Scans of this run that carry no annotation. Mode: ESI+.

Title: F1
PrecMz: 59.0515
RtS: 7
mz: [59.050, 53.002, 43.021, 42.019, 42.013, 41.043]
intensity: [5, 7, 100, 8, 15, 8]

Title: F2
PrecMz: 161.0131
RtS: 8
mz: [101.952, 84.959, 71.955, 68.985, 55.934]
intensity: [40, 100, 42, 5, 5]

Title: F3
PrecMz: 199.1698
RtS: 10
mz: [136.930, 134.950, 116.937, 111.122, 101.952, 95.978, 84.966, 81.075, 71.053, 69.075, 56.970, 55.060, 54.954, 53.946, 43.059, 41.046]
intensity: [20, 10, 32, 13, 4, 31, 41, 4, 4, 100, 16, 16, 3, 12, 28, 31]

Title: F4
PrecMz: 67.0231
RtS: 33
mz: [60.514, 50.991, 49.988, 46.510, 40.991, 40.021]
intensity: [7, 11, 100, 3, 9, 5]

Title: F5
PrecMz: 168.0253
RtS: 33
mz: [145.032, 145.007, 127.025, 126.999, 113.979, 110.008, 103.984, 99.029, 85.973, 84.961, 83.980, 83.035, 81.021, 68.983, 66.017, 55.976]
intensity: [3, 6, 16, 30, 11, 10, 6, 9, 100, 4, 4, 35, 10, 27, 5, 12]

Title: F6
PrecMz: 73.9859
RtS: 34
mz: [51.988, 50.990, 49.989, 42.043, 41.029, 40.991]
intensity: [26, 26, 100, 7, 5, 12]

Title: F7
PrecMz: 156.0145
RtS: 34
mz: [115.007, 110.006, 68.982, 66.022, 66.016]
intensity: [4, 55, 100, 29, 7]

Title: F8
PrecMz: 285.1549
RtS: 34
mz: [239.154, 221.150, 201.968, 194.931, 184.957, 183.963, 182.961, 170.947, 157.039, 140.972, 139.973, 139.034, 124.946, 110.959, 109.962, 108.966, 108.960, 84.958]
intensity: [15, 10, 28, 17, 15, 100, 55, 6, 6, 13, 40, 13, 7, 7, 65, 24, 5, 12]

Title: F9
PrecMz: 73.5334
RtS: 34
mz: [60.515, 56.969, 50.988, 49.990, 49.837, 40.994, 40.988]
intensity: [11, 5, 22, 100, 4, 3, 7]

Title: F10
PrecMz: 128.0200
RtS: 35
mz: [110.007, 96.987, 86.994, 86.957, 82.012, 68.984, 66.021, 55.948]
intensity: [11, 3, 4, 6, 6, 100, 25, 6]

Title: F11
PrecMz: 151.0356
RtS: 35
mz: [114.989, 110.008, 86.993, 82.016, 68.984, 66.021]
intensity: [7, 51, 4, 4, 100, 32]

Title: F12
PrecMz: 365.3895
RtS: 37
mz: [214.919, 170.929, 140.917, 90.978, 84.963]
intensity: [100, 22, 40, 5, 10]

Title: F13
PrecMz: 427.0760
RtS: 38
mz: [427.075, 381.070, 351.052, 321.047, 303.038, 273.031, 265.026, 261.027, 243.017, 231.017, 219.015, 201.007, 182.996, 170.996, 158.997, 152.985, 144.980, 143.000, 140.986, 124.991, 110.976, 98.976]
intensity: [70, 49, 6, 29, 3, 4, 4, 100, 70, 6, 3, 25, 73, 26, 33, 6, 6, 10, 15, 8, 11, 44]

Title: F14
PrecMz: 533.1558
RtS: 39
mz: [441.089, 381.070, 362.096, 321.049, 281.071, 272.065, 261.029, 243.018, 219.017, 201.005, 200.044, 191.039, 182.997, 182.032, 170.997, 161.029, 158.996, 145.048, 143.016, 127.039, 97.029, 85.030]
intensity: [6, 40, 100, 8, 52, 31, 23, 14, 20, 7, 14, 29, 8, 22, 11, 7, 13, 6, 6, 6, 6, 10]

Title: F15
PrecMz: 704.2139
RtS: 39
mz: [533.654, 533.154, 443.128, 441.096, 381.067, 362.097, 281.070, 272.065, 263.062, 261.025, 200.044, 191.039, 182.032]
intensity: [9, 48, 4, 9, 10, 100, 32, 15, 3, 5, 5, 11, 6]

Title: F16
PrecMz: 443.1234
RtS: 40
mz: [443.126, 381.069, 362.096, 321.057, 281.069, 272.064, 263.060, 261.028, 243.019, 201.007, 191.039, 189.004, 182.995, 182.031, 170.994, 161.028, 158.995, 145.049, 127.040, 98.976, 97.028, 85.029]
intensity: [17, 7, 21, 5, 10, 100, 6, 32, 7, 14, 42, 5, 19, 18, 10, 8, 10, 6, 6, 8, 8, 8]

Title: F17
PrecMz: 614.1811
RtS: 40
mz: [614.185, 543.129, 443.122, 362.095, 321.054, 281.073, 272.066, 263.064, 261.031, 243.015, 201.005, 191.039, 182.034]
intensity: [4, 3, 100, 27, 3, 10, 78, 4, 10, 4, 3, 20, 11]

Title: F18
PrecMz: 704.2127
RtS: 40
mz: [533.651, 533.151, 443.127, 441.092, 381.069, 362.097, 281.070, 279.035, 272.063, 261.025, 200.044, 191.037, 182.033]
intensity: [14, 36, 5, 5, 7, 100, 30, 3, 11, 5, 3, 6, 5]

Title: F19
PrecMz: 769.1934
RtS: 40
mz: [769.190, 723.186, 723.145, 603.151, 543.132, 501.103, 441.099, 441.078, 427.076, 381.098, 381.070, 321.048, 261.028]
intensity: [8, 85, 14, 19, 9, 5, 29, 8, 100, 3, 27, 9, 15]

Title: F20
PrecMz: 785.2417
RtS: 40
mz: [785.249, 614.675, 614.177, 543.114, 444.068, 443.123, 381.087, 381.068, 362.109, 362.087, 321.051, 272.065, 261.020, 191.039, 182.033]
intensity: [5, 8, 38, 4, 23, 100, 3, 3, 8, 9, 3, 33, 7, 6, 4]

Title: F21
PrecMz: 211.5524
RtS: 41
mz: [201.009, 170.997, 158.995, 110.974, 109.030, 98.975, 97.029, 91.053, 85.031, 84.960, 73.025, 71.952, 69.034, 68.966, 56.965, 55.018, 53.041, 43.022]
intensity: [3, 26, 16, 24, 11, 100, 6, 6, 18, 4, 7, 9, 17, 17, 16, 5, 3, 6]

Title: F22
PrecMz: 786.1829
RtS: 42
mz: [786.188, 723.194, 723.179, 444.067, 444.031, 382.065, 381.074, 365.108, 321.056, 282.016, 261.030, 201.006]
intensity: [24, 11, 7, 100, 5, 4, 9, 3, 3, 8, 7, 3]

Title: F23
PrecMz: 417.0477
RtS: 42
mz: [417.050, 381.089, 381.069, 321.052, 261.057, 261.029, 243.017, 219.022, 213.007, 201.025, 201.005, 182.995, 170.997, 158.996, 145.051, 143.002, 140.990, 140.983, 127.038, 124.990, 110.973, 98.974]
intensity: [7, 12, 66, 52, 15, 100, 82, 19, 11, 8, 27, 68, 37, 75, 7, 12, 4, 11, 8, 12, 17, 54]

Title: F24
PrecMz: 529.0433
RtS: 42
mz: [466.051, 444.063, 365.145, 365.107, 285.978, 282.014, 273.025, 261.028, 243.985, 243.970, 243.024, 183.961, 183.951, 113.002]
intensity: [59, 26, 4, 100, 20, 7, 5, 5, 3, 11, 3, 4, 19, 6]

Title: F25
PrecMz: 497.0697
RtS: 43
mz: [444.063, 417.045, 381.083, 381.068, 321.041, 282.009, 261.030, 243.012, 170.992, 158.998]
intensity: [100, 30, 5, 13, 6, 9, 15, 22, 12, 3]

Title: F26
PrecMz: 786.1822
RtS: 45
mz: [786.172, 723.176, 444.064, 381.077, 282.012, 261.024, 158.993]
intensity: [11, 8, 100, 15, 5, 6, 4]

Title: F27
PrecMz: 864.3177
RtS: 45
mz: [522.220, 444.081, 343.132, 325.117, 223.079, 204.078, 163.060, 145.050]
intensity: [20, 6, 42, 100, 13, 4, 51, 24]

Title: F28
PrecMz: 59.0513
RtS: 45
mz: [44.029, 43.021, 42.012, 41.040]
intensity: [4, 100, 12, 4]

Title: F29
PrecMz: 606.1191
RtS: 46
mz: [606.118, 543.146, 543.116, 446.063, 444.065, 423.082, 423.064, 405.082, 381.070, 381.048, 375.064, 365.101, 363.060, 345.048, 321.047, 261.028, 243.024, 243.016, 213.010, 201.007, 182.995, 170.996]
intensity: [100, 7, 40, 3, 16, 42, 11, 3, 15, 3, 5, 5, 17, 3, 51, 80, 4, 3, 3, 15, 12, 4]

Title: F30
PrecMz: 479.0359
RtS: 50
mz: [479.039, 316.990, 256.968, 243.012, 226.956, 226.949, 220.944, 178.936, 170.999, 143.001]
intensity: [100, 11, 7, 6, 10, 6, 11, 2, 3, 5]

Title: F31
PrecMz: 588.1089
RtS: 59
mz: [588.115, 525.146, 525.119, 525.096, 525.072, 495.110, 495.079, 359.065, 333.038, 257.043, 257.028, 225.007, 215.020, 198.994, 98.977]
intensity: [5, 8, 88, 53, 10, 100, 80, 35, 12, 4, 11, 25, 10, 6, 22]

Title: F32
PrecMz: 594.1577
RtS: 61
mz: [372.107, 356.063, 355.063, 268.001, 267.002, 73.048]
intensity: [31, 100, 30, 52, 26, 5]

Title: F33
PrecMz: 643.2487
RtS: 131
mz: [607.232, 571.219, 553.177, 490.178, 472.162, 460.182, 460.162, 460.141, 454.145, 442.154, 426.160, 166.081, 152.071, 148.075]
intensity: [11, 54, 16, 100, 5, 5, 36, 15, 19, 67, 19, 6, 19, 14]

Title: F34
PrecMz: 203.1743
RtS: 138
mz: [142.080, 130.058, 128.952, 105.071, 101.951, 98.974, 95.085, 91.053, 84.963, 81.017, 79.059, 71.956, 67.060, 58.028, 56.968, 56.945, 55.056, 46.069, 42.040]
intensity: [4, 3, 20, 6, 84, 30, 19, 6, 36, 26, 8, 23, 7, 15, 7, 7, 4, 100, 4]

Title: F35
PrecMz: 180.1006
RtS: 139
mz: [180.102, 165.086, 137.062, 134.114, 117.068, 116.047, 103.052, 101.954, 94.063, 77.042, 46.070]
intensity: [100, 26, 40, 8, 7, 15, 14, 34, 20, 36, 5]

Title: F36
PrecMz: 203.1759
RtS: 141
mz: [141.091, 101.951, 98.976, 97.064, 95.091, 95.084, 84.959, 71.954, 46.067, 43.021, 40.972]
intensity: [23, 28, 13, 6, 10, 6, 53, 8, 100, 4, 3]

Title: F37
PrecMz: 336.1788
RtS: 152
mz: [336.180, 318.165, 318.055, 301.147, 243.110, 219.103, 204.977, 198.069, 185.116, 166.081, 156.890, 151.073, 149.057, 145.055, 141.073, 123.080, 121.065, 113.059, 95.050, 91.056, 80.052, 77.039]
intensity: [30, 100, 15, 32, 13, 9, 18, 11, 8, 11, 10, 99, 7, 10, 7, 11, 42, 7, 8, 17, 8, 13]

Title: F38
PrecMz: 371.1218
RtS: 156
mz: [355.070, 339.038, 326.108, 285.006, 281.049, 278.979, 268.982, 266.999, 265.023, 250.970, 248.988, 208.059, 149.044, 147.065, 111.044, 73.048]
intensity: [54, 3, 3, 5, 18, 4, 4, 100, 11, 37, 7, 3, 3, 4, 4, 47]

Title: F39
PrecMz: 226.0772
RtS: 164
mz: [226.076, 208.065, 182.084, 181.073, 180.062, 137.028, 109.999, 101.949, 91.058, 81.961, 81.000, 79.981, 77.042]
intensity: [84, 100, 3, 21, 9, 5, 7, 7, 9, 8, 8, 17, 6]

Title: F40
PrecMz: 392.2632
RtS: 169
mz: [392.261, 306.225, 210.090, 158.908, 150.025, 149.023, 87.045, 57.070]
intensity: [13, 11, 5, 8, 12, 31, 100, 5]

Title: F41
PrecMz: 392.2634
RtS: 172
mz: [392.264, 357.085, 306.228, 227.074, 208.047, 194.115, 183.075, 167.033, 150.029, 149.023, 87.045, 43.028, 43.020]
intensity: [100, 5, 20, 2, 2, 2, 3, 3, 6, 12, 57, 2, 2]

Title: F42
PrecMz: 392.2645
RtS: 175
mz: [392.266, 306.239, 306.223, 202.009, 150.026, 149.022, 87.044, 43.020]
intensity: [100, 2, 11, 2, 3, 7, 60, 3]

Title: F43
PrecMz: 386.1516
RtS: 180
mz: [341.082, 305.167, 287.156, 279.103, 275.092, 270.138, 219.034, 211.108, 155.001, 133.081, 124.989, 119.082, 98.976, 84.957, 79.055, 46.068, 43.024]
intensity: [99, 35, 45, 34, 100, 22, 10, 19, 33, 8, 7, 29, 30, 25, 6, 43, 4]

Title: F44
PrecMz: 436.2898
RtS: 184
mz: [436.292, 350.256, 214.060, 181.051, 177.053, 173.059, 149.025, 117.069, 104.046, 87.045, 71.091, 43.021]
intensity: [100, 15, 6, 5, 4, 5, 19, 2, 2, 54, 6, 3]

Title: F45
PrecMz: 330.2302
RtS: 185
mz: [277.141, 268.102, 267.154, 213.033, 210.064, 207.129, 163.075, 149.025, 121.065, 114.097, 105.072, 98.985, 95.049, 91.053, 82.978, 80.974, 80.057, 80.047, 79.058, 72.081, 57.074, 46.067]
intensity: [8, 7, 93, 27, 20, 26, 12, 56, 40, 15, 28, 100, 13, 17, 17, 8, 16, 12, 8, 12, 14, 26]

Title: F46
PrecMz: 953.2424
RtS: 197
mz: [953.251, 935.286, 935.243, 935.217, 935.188, 917.226, 907.295, 907.205, 823.205, 563.121, 453.127]
intensity: [13, 20, 100, 37, 8, 90, 19, 10, 12, 8, 7]

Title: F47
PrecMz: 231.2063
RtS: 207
mz: [186.149, 169.124, 169.117, 156.889, 151.111, 145.100, 123.115, 96.996, 84.958, 81.069, 79.053, 72.940, 69.073, 67.059, 46.068, 41.041]
intensity: [5, 8, 59, 9, 28, 9, 17, 5, 16, 27, 7, 13, 10, 10, 100, 5]

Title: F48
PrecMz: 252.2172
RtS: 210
mz: [235.160, 196.066, 189.976, 172.992, 143.856, 114.953, 89.062, 56.966, 46.068, 45.035]
intensity: [9, 20, 14, 6, 7, 9, 7, 5, 100, 5]

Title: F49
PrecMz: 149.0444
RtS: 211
mz: [149.043, 133.013, 121.029, 115.002, 102.967, 93.034, 77.038, 75.027, 73.047, 71.033, 65.041, 61.012, 46.997, 45.018, 44.983]
intensity: [14, 100, 14, 62, 4, 10, 5, 28, 22, 7, 29, 5, 7, 6, 5]

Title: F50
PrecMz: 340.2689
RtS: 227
mz: [340.265, 295.212, 294.215, 133.087, 133.071, 101.097, 89.055, 73.068, 46.068, 45.037]
intensity: [44, 100, 5, 22, 5, 5, 9, 4, 49, 11]

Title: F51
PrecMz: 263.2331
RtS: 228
mz: [199.183, 186.149, 154.125, 137.097, 119.085, 109.101, 95.087, 93.072, 81.069, 72.941, 71.050, 67.056, 46.069]
intensity: [23, 100, 22, 44, 4, 5, 32, 7, 4, 4, 18, 19, 63]

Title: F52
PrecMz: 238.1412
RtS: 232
mz: [238.137, 164.042, 163.038, 136.928, 109.026, 107.965, 105.071, 91.052, 81.035, 46.069]
intensity: [100, 3, 10, 13, 8, 6, 11, 3, 5, 8]

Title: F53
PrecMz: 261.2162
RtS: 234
mz: [198.155, 198.144, 185.979, 180.136, 173.096, 160.989, 152.139, 144.996, 141.962, 135.120, 130.979, 117.935, 113.031, 111.019, 102.946, 97.972, 84.962, 83.051, 81.073, 69.073, 46.068]
intensity: [15, 61, 6, 70, 23, 11, 43, 5, 16, 15, 15, 28, 5, 5, 13, 26, 46, 12, 4, 18, 100]

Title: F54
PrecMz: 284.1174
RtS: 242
mz: [284.116, 256.118, 238.111, 236.093, 220.100, 218.083, 210.079, 208.102, 182.086, 180.069, 152.039, 97.991, 89.061, 84.961, 81.961]
intensity: [9, 6, 100, 19, 7, 4, 4, 6, 8, 13, 4, 3, 5, 4, 4]

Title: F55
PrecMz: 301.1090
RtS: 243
mz: [284.293, 283.078, 255.090, 238.110, 236.094, 210.077, 175.115, 160.988, 160.086, 127.007, 119.083, 102.127, 84.961]
intensity: [16, 8, 11, 100, 48, 7, 3, 9, 6, 36, 5, 5, 11]

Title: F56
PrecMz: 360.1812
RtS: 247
mz: [302.118, 299.157, 238.110, 222.109, 209.096, 180.097, 177.051, 172.120, 156.094, 151.075, 127.044, 121.067, 103.056, 97.030, 95.053, 91.051, 85.029, 69.075]
intensity: [22, 22, 19, 6, 12, 34, 39, 22, 21, 100, 14, 69, 4, 12, 8, 8, 15, 17]

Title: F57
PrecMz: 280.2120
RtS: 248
mz: [150.047, 150.026, 149.024, 122.032, 121.029, 117.068, 101.060, 80.051, 65.039, 57.071, 46.068]
intensity: [4, 92, 100, 10, 22, 3, 4, 5, 4, 4, 46]

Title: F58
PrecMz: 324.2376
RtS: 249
mz: [306.209, 289.186, 288.203, 279.088, 264.161, 253.157, 247.162, 207.113, 193.128, 173.098, 159.114, 151.115, 149.022, 133.101, 125.056, 123.079, 115.077, 105.069, 95.048, 91.055, 87.042, 46.069]
intensity: [4, 6, 9, 6, 7, 4, 5, 5, 5, 4, 6, 4, 39, 4, 4, 7, 9, 4, 6, 4, 4, 100]

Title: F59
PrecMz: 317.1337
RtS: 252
mz: [239.148, 149.131, 143.087, 140.920]
intensity: [32, 26, 100, 50]

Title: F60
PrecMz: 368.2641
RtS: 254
mz: [350.100, 273.153, 259.176, 249.995, 121.065, 116.049, 101.058, 91.053, 90.090, 59.053, 46.068]
intensity: [51, 34, 33, 33, 8, 15, 100, 7, 26, 5, 95]

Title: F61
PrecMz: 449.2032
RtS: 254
mz: [329.198, 277.125, 241.108, 236.161, 191.087, 173.079, 155.070, 87.046, 86.098, 69.034]
intensity: [4, 17, 24, 10, 12, 38, 75, 18, 10, 100]

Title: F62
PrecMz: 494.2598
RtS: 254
mz: [363.154, 277.141, 259.116, 223.154, 155.066, 46.068]
intensity: [92, 27, 52, 24, 100, 98]

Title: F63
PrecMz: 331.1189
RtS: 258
mz: [331.118, 313.253, 300.092, 289.104, 278.223, 221.077, 209.097, 206.056, 191.035, 178.069, 163.039, 137.023, 98.985, 84.961, 81.034, 80.968]
intensity: [37, 5, 7, 5, 15, 34, 6, 21, 10, 8, 5, 100, 24, 7, 10, 4]

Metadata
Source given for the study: unidentified soil organisms
Mass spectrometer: TripleTOF 5600
Study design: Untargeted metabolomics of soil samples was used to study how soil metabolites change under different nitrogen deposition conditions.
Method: positive mode, TripleTOF 5600
Material: soil
Title: Nitrogen deposition soil samples
Tags: untargeted soil metabolomics
